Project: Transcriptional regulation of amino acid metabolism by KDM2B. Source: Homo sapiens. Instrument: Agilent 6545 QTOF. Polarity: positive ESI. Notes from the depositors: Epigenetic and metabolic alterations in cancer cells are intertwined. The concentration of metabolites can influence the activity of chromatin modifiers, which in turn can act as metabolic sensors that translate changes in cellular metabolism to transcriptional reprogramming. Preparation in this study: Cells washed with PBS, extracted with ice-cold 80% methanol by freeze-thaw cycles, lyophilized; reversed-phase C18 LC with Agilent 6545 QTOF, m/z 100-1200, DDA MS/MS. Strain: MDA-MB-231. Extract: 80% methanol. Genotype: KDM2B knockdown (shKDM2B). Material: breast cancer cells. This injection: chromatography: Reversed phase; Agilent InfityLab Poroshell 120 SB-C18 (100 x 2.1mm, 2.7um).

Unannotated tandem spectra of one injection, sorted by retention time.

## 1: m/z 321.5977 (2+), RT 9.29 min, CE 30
58.066 76
72.297 53
76.022 83
91.055 158
113.060 54
114.038 228
120.081 60
160.043 999
162.022 98
179.049 155
217.064 140
218.058 259
220.042 71
226.878 67
233.059 193
244.887 54
265.872 70
266.874 163
284.885 112
308.090 94
336.100 152
609.126 52

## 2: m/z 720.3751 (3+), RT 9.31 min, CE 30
216.136 110
221.130 108
224.104 98
242.114 144
276.087 114
285.153 139
311.122 999
312.123 136
313.153 284
589.845 166
710.394 328
710.895 191
745.917 156
746.423 150
868.964 143
1079.582 95
1150.659 260
1151.669 147
1178.673 524
1179.666 376
1180.674 110
1735.880 93

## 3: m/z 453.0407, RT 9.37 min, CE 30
91.055 68
160.041 75
192.011 203
209.166 78
218.025 110
238.000 113
243.023 86
245.040 91
247.984 336
271.014 326
284.061 69
285.067 188
289.029 999
290.029 72
303.004 64
307.036 197
317.040 164
319.058 142
333.018 92
361.028 199
389.025 119
435.332 73

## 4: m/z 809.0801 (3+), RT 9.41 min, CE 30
199.181 572
212.104 359
216.099 319
219.080 236
231.115 322
276.134 999
277.119 726
294.143 240
313.152 265
445.285 300
459.287 266
474.322 237
484.213 265
501.829 261
691.391 256
804.477 337
917.560 398
918.565 274
1030.645 229
1319.724 225
1561.867 272
1562.863 250

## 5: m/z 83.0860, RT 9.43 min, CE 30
53.039 41
55.055 999
56.050 133

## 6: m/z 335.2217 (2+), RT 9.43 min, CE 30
70.066 36
73.029 60
80.055 197
87.045 53
89.061 999
102.068 239
116.071 37
124.081 140
131.071 42
133.087 680
146.094 66
155.099 117
174.116 23
177.113 181
201.109 22
203.082 25
217.064 220
220.042 72
221.139 33
276.907 24
374.834 23
512.344 23

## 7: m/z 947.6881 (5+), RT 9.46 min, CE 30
787.901 527
905.451 505
944.888 395
953.011 307
1016.544 322
1039.901 371
1091.318 338
1091.557 365
1091.831 384
1095.329 372
1095.570 999
1095.811 892
1096.086 859
1096.327 589
1096.568 452
1119.586 306
1222.663 417
1246.316 336
1247.026 374
1311.171 300
1574.827 327
1575.835 316

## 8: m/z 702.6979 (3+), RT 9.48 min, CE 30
166.086 999
183.077 205
201.089 284
237.124 322
242.148 251
272.089 475
290.099 579
357.173 186
385.139 282
403.139 269
682.371 192
787.419 250
864.464 208
879.454 185
993.514 196
997.037 201
997.537 232
1106.590 187
1198.661 218
1235.657 344
1363.725 423
1364.723 260

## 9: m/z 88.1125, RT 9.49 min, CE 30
56.050 35
69.071 26
70.066 999
71.069 26
72.045 36
72.999 86

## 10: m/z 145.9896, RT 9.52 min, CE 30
58.066 499
72.052 460
100.112 619
102.082 999
118.967 821
119.975 566

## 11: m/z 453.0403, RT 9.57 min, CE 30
89.060 62
192.011 176
218.025 153
237.996 66
243.023 148
245.037 64
247.017 99
247.984 133
256.066 64
265.023 54
271.015 255
277.029 75
284.061 116
285.067 140
289.025 999
290.029 103
307.035 303
308.043 52
317.040 139
319.058 71
346.022 68
363.047 139

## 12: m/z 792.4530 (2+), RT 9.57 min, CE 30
129.101 352
143.117 472
171.113 378
203.140 308
212.103 686
230.112 337
313.152 494
400.183 297
594.399 258
628.856 249
646.868 595
647.368 545
656.365 250
705.430 255
794.486 669
795.486 327
893.551 999
894.543 327
980.578 495
981.569 387
1063.613 263
1081.604 292
